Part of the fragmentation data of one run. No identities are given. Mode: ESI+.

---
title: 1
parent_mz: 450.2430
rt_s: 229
peakList:
- mz: 93.0392
  intensity: 84
- mz: 95.0549
  intensity: 41
- mz: 105.0404
  intensity: 43
- mz: 107.0567
  intensity: 84
- mz: 109.0719
  intensity: 47
- mz: 111.0156
  intensity: 44
- mz: 119.0579
  intensity: 51
- mz: 121.0014
  intensity: 42
- mz: 121.0740
  intensity: 187
- mz: 123.0170
  intensity: 36
- mz: 131.0591
  intensity: 29
- mz: 133.0751
  intensity: 43
- mz: 135.0542
  intensity: 29
- mz: 135.0909
  intensity: 42
- mz: 139.0137
  intensity: 1000
- mz: 140.0178
  intensity: 67
- mz: 145.0767
  intensity: 40
- mz: 147.0920
  intensity: 33
- mz: 149.0717
  intensity: 48
- mz: 149.1083
  intensity: 28
- mz: 153.0305
  intensity: 45
- mz: 159.0937
  intensity: 30
- mz: 161.0359
  intensity: 51
- mz: 161.0731
  intensity: 36
- mz: 161.1093
  intensity: 29
- mz: 163.1250
  intensity: 75
- mz: 177.0340
  intensity: 30
- mz: 177.1418
  intensity: 89
- mz: 179.0488
  intensity: 182
- mz: 189.0700
  intensity: 36
- mz: 205.0669
  intensity: 31
- mz: 205.1397
  intensity: 73
- mz: 315.1830
  intensity: 29
- mz: 325.1662
  intensity: 26
- mz: 343.1803
  intensity: 30
- mz: 373.1891
  intensity: 39

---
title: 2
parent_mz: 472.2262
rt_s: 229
peakList:
- mz: 93.0382
  intensity: 10
- mz: 109.0719
  intensity: 8
- mz: 121.0016
  intensity: 19
- mz: 121.0736
  intensity: 11
- mz: 123.0154
  intensity: 11
- mz: 132.0757
  intensity: 8
- mz: 135.0923
  intensity: 9
- mz: 139.0126
  intensity: 13
- mz: 147.0913
  intensity: 11
- mz: 176.0525
  intensity: 8
- mz: 179.0110
  intensity: 28
- mz: 193.0502
  intensity: 16
- mz: 220.0436
  intensity: 11
- mz: 245.1344
  intensity: 37
- mz: 251.1548
  intensity: 8
- mz: 261.0906
  intensity: 7
- mz: 316.1765
  intensity: 358
- mz: 317.1803
  intensity: 72
- mz: 318.1812
  intensity: 10
- mz: 321.1578
  intensity: 9
- mz: 332.1368
  intensity: 7
- mz: 336.1823
  intensity: 10
- mz: 350.1559
  intensity: 23
- mz: 355.1789
  intensity: 64
- mz: 356.1794
  intensity: 14
- mz: 382.1894
  intensity: 82
- mz: 383.1872
  intensity: 19
- mz: 400.2043
  intensity: 13
- mz: 401.1865
  intensity: 220
- mz: 402.1898
  intensity: 61
- mz: 403.1923
  intensity: 9
- mz: 426.2184
  intensity: 196
- mz: 427.2218
  intensity: 52
- mz: 454.2159
  intensity: 28
- mz: 455.2164
  intensity: 12
- mz: 472.2258
  intensity: 1000

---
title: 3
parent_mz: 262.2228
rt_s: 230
peakList:
- mz: 69.0362
  intensity: 29
- mz: 81.0397
  intensity: 16
- mz: 83.0526
  intensity: 15
- mz: 88.0444
  intensity: 185
- mz: 91.0248
  intensity: 34
- mz: 93.0392
  intensity: 53
- mz: 94.0359
  intensity: 19
- mz: 98.9449
  intensity: 39
- mz: 105.0409
  intensity: 73
- mz: 107.0224
  intensity: 28
- mz: 107.0566
  intensity: 61
- mz: 118.0600
  intensity: 55
- mz: 119.0585
  intensity: 112
- mz: 121.0403
  intensity: 21
- mz: 121.0727
  intensity: 20
- mz: 123.0539
  intensity: 20
- mz: 127.0061
  intensity: 20
- mz: 131.0580
  intensity: 49
- mz: 133.0744
  intensity: 46
- mz: 135.0539
  intensity: 21
- mz: 135.0895
  intensity: 49
- mz: 143.0599
  intensity: 16
- mz: 145.0774
  intensity: 55
- mz: 147.0930
  intensity: 23
- mz: 151.0878
  intensity: 26
- mz: 157.0754
  intensity: 24
- mz: 159.0938
  intensity: 26
- mz: 161.0741
  intensity: 20
- mz: 163.0893
  intensity: 15
- mz: 165.0651
  intensity: 17
- mz: 182.1701
  intensity: 21
- mz: 214.1979
  intensity: 1000
- mz: 215.2013
  intensity: 114
- mz: 230.0225
  intensity: 15
- mz: 244.2093
  intensity: 58
- mz: 262.2231
  intensity: 304

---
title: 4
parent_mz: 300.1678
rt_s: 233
peakList:
- mz: 67.0190
  intensity: 16
- mz: 69.0355
  intensity: 36
- mz: 79.0214
  intensity: 42
- mz: 81.0371
  intensity: 28
- mz: 83.0169
  intensity: 17
- mz: 83.0524
  intensity: 24
- mz: 84.0127
  intensity: 592
- mz: 85.0144
  intensity: 15
- mz: 91.0236
  intensity: 43
- mz: 93.0387
  intensity: 140
- mz: 95.0552
  intensity: 57
- mz: 97.0344
  intensity: 135
- mz: 102.0255
  intensity: 420
- mz: 103.0291
  intensity: 18
- mz: 105.0402
  intensity: 34
- mz: 107.0564
  intensity: 173
- mz: 108.0585
  intensity: 13
- mz: 109.0728
  intensity: 31
- mz: 111.0525
  intensity: 27
- mz: 119.0559
  intensity: 16
- mz: 121.0726
  intensity: 22
- mz: 130.0234
  intensity: 1000
- mz: 131.0080
  intensity: 20
- mz: 131.0266
  intensity: 54
- mz: 133.0752
  intensity: 28
- mz: 135.0908
  intensity: 287
- mz: 145.0758
  intensity: 14
- mz: 147.0925
  intensity: 17
- mz: 148.0359
  intensity: 654
- mz: 149.0414
  intensity: 18
- mz: 149.1088
  intensity: 14
- mz: 153.1033
  intensity: 33
- mz: 155.0092
  intensity: 14
- mz: 159.0565
  intensity: 14
- mz: 159.0938
  intensity: 22
- mz: 161.0727
  intensity: 16

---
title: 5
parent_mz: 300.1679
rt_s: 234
peakList:
- mz: 67.0204
  intensity: 15
- mz: 69.0360
  intensity: 56
- mz: 71.0150
  intensity: 13
- mz: 79.0217
  intensity: 67
- mz: 81.0377
  intensity: 40
- mz: 83.0166
  intensity: 20
- mz: 83.0532
  intensity: 34
- mz: 84.0125
  intensity: 812
- mz: 85.0160
  intensity: 31
- mz: 91.0238
  intensity: 52
- mz: 93.0394
  intensity: 181
- mz: 95.0186
  intensity: 14
- mz: 95.0556
  intensity: 54
- mz: 97.0342
  intensity: 184
- mz: 102.0253
  intensity: 428
- mz: 103.0289
  intensity: 19
- mz: 105.0415
  intensity: 28
- mz: 107.0571
  intensity: 193
- mz: 108.0596
  intensity: 18
- mz: 109.0362
  intensity: 14
- mz: 109.0724
  intensity: 43
- mz: 111.0516
  intensity: 22
- mz: 119.0574
  intensity: 26
- mz: 121.0727
  intensity: 13
- mz: 130.0234
  intensity: 1000
- mz: 131.0096
  intensity: 23
- mz: 131.0271
  intensity: 50
- mz: 133.0762
  intensity: 45
- mz: 135.0914
  intensity: 297
- mz: 136.0951
  intensity: 29
- mz: 145.0765
  intensity: 23
- mz: 148.0358
  intensity: 593
- mz: 149.0395
  intensity: 41
- mz: 149.1083
  intensity: 22
- mz: 153.1022
  intensity: 13
- mz: 159.0949
  intensity: 23

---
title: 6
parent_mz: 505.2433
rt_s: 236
peakList:
- mz: 86.0277
  intensity: 93
- mz: 95.0550
  intensity: 55
- mz: 105.0409
  intensity: 58
- mz: 107.0563
  intensity: 57
- mz: 109.0716
  intensity: 63
- mz: 119.0587
  intensity: 61
- mz: 121.0743
  intensity: 53
- mz: 130.0239
  intensity: 175
- mz: 133.0742
  intensity: 59
- mz: 135.0905
  intensity: 118
- mz: 147.0938
  intensity: 77
- mz: 154.0276
  intensity: 71
- mz: 161.1090
  intensity: 56
- mz: 174.0316
  intensity: 55
- mz: 175.0373
  intensity: 54
- mz: 175.1273
  intensity: 53
- mz: 176.0477
  intensity: 163
- mz: 184.0506
  intensity: 61
- mz: 187.1277
  intensity: 76
- mz: 189.1435
  intensity: 138
- mz: 192.0433
  intensity: 51
- mz: 197.0258
  intensity: 91
- mz: 218.0277
  intensity: 247
- mz: 220.0429
  intensity: 562
- mz: 221.0253
  intensity: 94
- mz: 236.0382
  intensity: 51
- mz: 237.0700
  intensity: 109
- mz: 246.0235
  intensity: 66
- mz: 264.0351
  intensity: 659
- mz: 265.0401
  intensity: 68
- mz: 266.0508
  intensity: 208
- mz: 279.1425
  intensity: 125
- mz: 281.0632
  intensity: 1000
- mz: 282.0621
  intensity: 107
- mz: 353.1870
  intensity: 76
- mz: 487.2398
  intensity: 60

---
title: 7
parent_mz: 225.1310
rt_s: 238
peakList:
- mz: 77.0059
  intensity: 105
- mz: 79.0216
  intensity: 124
- mz: 81.0367
  intensity: 84
- mz: 91.0229
  intensity: 237
- mz: 93.0390
  intensity: 1000
- mz: 94.0415
  intensity: 84
- mz: 95.0184
  intensity: 100
- mz: 95.0558
  intensity: 99
- mz: 103.0242
  intensity: 39
- mz: 105.0137
  intensity: 84
- mz: 105.0411
  intensity: 349
- mz: 107.0563
  intensity: 76
- mz: 109.0349
  intensity: 70
- mz: 109.0717
  intensity: 80
- mz: 119.0588
  intensity: 250
- mz: 120.0651
  intensity: 67
- mz: 121.0742
  intensity: 524
- mz: 122.0774
  intensity: 46
- mz: 123.0155
  intensity: 194
- mz: 123.0515
  intensity: 84
- mz: 131.0589
  intensity: 140
- mz: 133.0747
  intensity: 256
- mz: 134.0795
  intensity: 46
- mz: 135.0909
  intensity: 95
- mz: 137.0732
  intensity: 47
- mz: 143.0607
  intensity: 39
- mz: 145.0744
  intensity: 55
- mz: 147.0557
  intensity: 38
- mz: 149.0728
  intensity: 151
- mz: 150.0313
  intensity: 84
- mz: 151.0849
  intensity: 38
- mz: 156.0671
  intensity: 44
- mz: 161.1094
  intensity: 85
- mz: 178.0266
  intensity: 88
- mz: 222.1689
  intensity: 43
- mz: 223.1694
  intensity: 348

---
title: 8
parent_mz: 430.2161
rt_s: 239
peakList:
- mz: 81.0389
  intensity: 35
- mz: 93.0411
  intensity: 20
- mz: 95.0174
  intensity: 18
- mz: 95.0538
  intensity: 16
- mz: 105.0397
  intensity: 39
- mz: 107.0578
  intensity: 20
- mz: 109.0718
  intensity: 15
- mz: 119.0578
  intensity: 24
- mz: 123.0170
  intensity: 28
- mz: 125.0676
  intensity: 17
- mz: 131.0588
  intensity: 16
- mz: 132.0743
  intensity: 18
- mz: 133.0395
  intensity: 20
- mz: 133.0755
  intensity: 37
- mz: 135.0916
  intensity: 25
- mz: 145.0770
  intensity: 40
- mz: 147.0908
  intensity: 26
- mz: 149.0724
  intensity: 22
- mz: 150.0320
  intensity: 60
- mz: 151.0184
  intensity: 15
- mz: 153.0204
  intensity: 19
- mz: 159.0926
  intensity: 19
- mz: 171.0962
  intensity: 14
- mz: 175.0888
  intensity: 17
- mz: 178.0283
  intensity: 497
- mz: 179.0323
  intensity: 57
- mz: 180.0455
  intensity: 54
- mz: 187.1257
  intensity: 35
- mz: 189.1437
  intensity: 19
- mz: 196.0406
  intensity: 64
- mz: 217.1435
  intensity: 17
- mz: 224.0375
  intensity: 1000
- mz: 225.0409
  intensity: 145
- mz: 226.0451
  intensity: 15
- mz: 317.0882
  intensity: 26
- mz: 384.2078
  intensity: 16

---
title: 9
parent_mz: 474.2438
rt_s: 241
peakList:
- mz: 91.0229
  intensity: 21
- mz: 93.0393
  intensity: 85
- mz: 95.0542
  intensity: 24
- mz: 107.0561
  intensity: 82
- mz: 119.0576
  intensity: 33
- mz: 121.0744
  intensity: 26
- mz: 133.0744
  intensity: 31
- mz: 135.0907
  intensity: 171
- mz: 147.0916
  intensity: 33
- mz: 154.0241
  intensity: 21
- mz: 159.0930
  intensity: 22
- mz: 174.0345
  intensity: 20
- mz: 175.0174
  intensity: 55
- mz: 175.1257
  intensity: 24
- mz: 177.0331
  intensity: 65
- mz: 187.1271
  intensity: 21
- mz: 189.1422
  intensity: 34
- mz: 193.0292
  intensity: 55
- mz: 195.0458
  intensity: 20
- mz: 202.0312
  intensity: 44
- mz: 204.0476
  intensity: 28
- mz: 205.0301
  intensity: 20
- mz: 220.0423
  intensity: 937
- mz: 221.0445
  intensity: 119
- mz: 222.0568
  intensity: 43
- mz: 248.0388
  intensity: 35
- mz: 266.0511
  intensity: 1000
- mz: 267.0550
  intensity: 176
- mz: 268.0659
  intensity: 98
- mz: 293.1581
  intensity: 24
- mz: 297.1339
  intensity: 20
- mz: 322.1158
  intensity: 19
- mz: 392.2146
  intensity: 27
- mz: 410.2243
  intensity: 19
- mz: 438.2220
  intensity: 24
- mz: 456.2332
  intensity: 49

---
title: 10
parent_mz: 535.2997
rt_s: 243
peakList:
- mz: 81.0366
  intensity: 192
- mz: 82.0320
  intensity: 186
- mz: 84.0488
  intensity: 1000
- mz: 95.0548
  intensity: 238
- mz: 114.0751
  intensity: 304
- mz: 119.0557
  intensity: 230
- mz: 128.0440
  intensity: 327
- mz: 130.0603
  intensity: 685
- mz: 135.0913
  intensity: 218
- mz: 149.1084
  intensity: 188
- mz: 150.0676
  intensity: 205
- mz: 162.0687
  intensity: 195
- mz: 177.0791
  intensity: 332
- mz: 178.0880
  intensity: 338
- mz: 184.0523
  intensity: 663
- mz: 189.1433
  intensity: 196
- mz: 193.0784
  intensity: 288
- mz: 203.0608
  intensity: 264
- mz: 205.0790
  intensity: 417
- mz: 221.0730
  intensity: 254
- mz: 237.0693
  intensity: 273
- mz: 237.1077
  intensity: 228
- mz: 249.0710
  intensity: 423
- mz: 251.0847
  intensity: 197
- mz: 253.1030
  intensity: 187
- mz: 265.1620
  intensity: 240
- mz: 267.0821
  intensity: 318
- mz: 281.0995
  intensity: 855
- mz: 285.0946
  intensity: 211
- mz: 299.1103
  intensity: 354
- mz: 325.0914
  intensity: 615
- mz: 360.2796
  intensity: 246
- mz: 419.3309
  intensity: 265
- mz: 441.2662
  intensity: 296
- mz: 517.2856
  intensity: 206
- mz: 533.2958
  intensity: 189

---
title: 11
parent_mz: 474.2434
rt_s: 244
peakList:
- mz: 93.0391
  intensity: 47
- mz: 95.0545
  intensity: 47
- mz: 105.0045
  intensity: 67
- mz: 107.0575
  intensity: 139
- mz: 109.0732
  intensity: 69
- mz: 121.0743
  intensity: 39
- mz: 130.0245
  intensity: 49
- mz: 131.0607
  intensity: 39
- mz: 132.0760
  intensity: 144
- mz: 133.0736
  intensity: 50
- mz: 135.0913
  intensity: 149
- mz: 147.0930
  intensity: 56
- mz: 168.0094
  intensity: 38
- mz: 175.0166
  intensity: 68
- mz: 177.0325
  intensity: 63
- mz: 177.0703
  intensity: 46
- mz: 189.1451
  intensity: 40
- mz: 193.0310
  intensity: 62
- mz: 194.0300
  intensity: 45
- mz: 202.0283
  intensity: 58
- mz: 204.0482
  intensity: 55
- mz: 205.0500
  intensity: 180
- mz: 206.0561
  intensity: 50
- mz: 220.0423
  intensity: 984
- mz: 221.0443
  intensity: 162
- mz: 222.0573
  intensity: 57
- mz: 239.1105
  intensity: 57
- mz: 264.0347
  intensity: 38
- mz: 266.0126
  intensity: 89
- mz: 266.0506
  intensity: 1000
- mz: 267.0534
  intensity: 127
- mz: 268.0657
  intensity: 148
- mz: 284.0258
  intensity: 202
- mz: 293.1609
  intensity: 38
- mz: 456.2321
  intensity: 48
- mz: 474.2408
  intensity: 43

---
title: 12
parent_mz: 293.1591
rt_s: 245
peakList:
- mz: 77.0060
  intensity: 97
- mz: 79.0216
  intensity: 107
- mz: 81.0367
  intensity: 113
- mz: 91.0229
  intensity: 646
- mz: 93.0387
  intensity: 1000
- mz: 95.0199
  intensity: 86
- mz: 95.0561
  intensity: 62
- mz: 98.9463
  intensity: 58
- mz: 105.0150
  intensity: 217
- mz: 105.0412
  intensity: 103
- mz: 107.0567
  intensity: 68
- mz: 111.0537
  intensity: 137
- mz: 121.0745
  intensity: 101
- mz: 123.0154
  intensity: 330
- mz: 123.0548
  intensity: 57
- mz: 123.0890
  intensity: 66
- mz: 124.9638
  intensity: 97
- mz: 131.0583
  intensity: 62
- mz: 133.0758
  intensity: 62
- mz: 135.0899
  intensity: 104
- mz: 140.9975
  intensity: 55
- mz: 142.9797
  intensity: 76
- mz: 145.0223
  intensity: 60
- mz: 145.0748
  intensity: 78
- mz: 147.0930
  intensity: 54
- mz: 151.0528
  intensity: 52
- mz: 157.0781
  intensity: 97
- mz: 159.0940
  intensity: 112
- mz: 161.1108
  intensity: 63
- mz: 177.0679
  intensity: 399
- mz: 183.0782
  intensity: 123
- mz: 211.0454
  intensity: 91
- mz: 229.0548
  intensity: 70
- mz: 233.0698
  intensity: 65
- mz: 235.1139
  intensity: 56
- mz: 293.1585
  intensity: 244

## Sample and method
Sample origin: Chroogomphus tometosus
Instrument: impact HD
Extract: methanol
Material: mushroom fruiting body tissue
Setting: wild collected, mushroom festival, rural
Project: Mount Pisgah Mushrooms 2019 Samples
Keywords: Mushrooms, Mount Pisgah
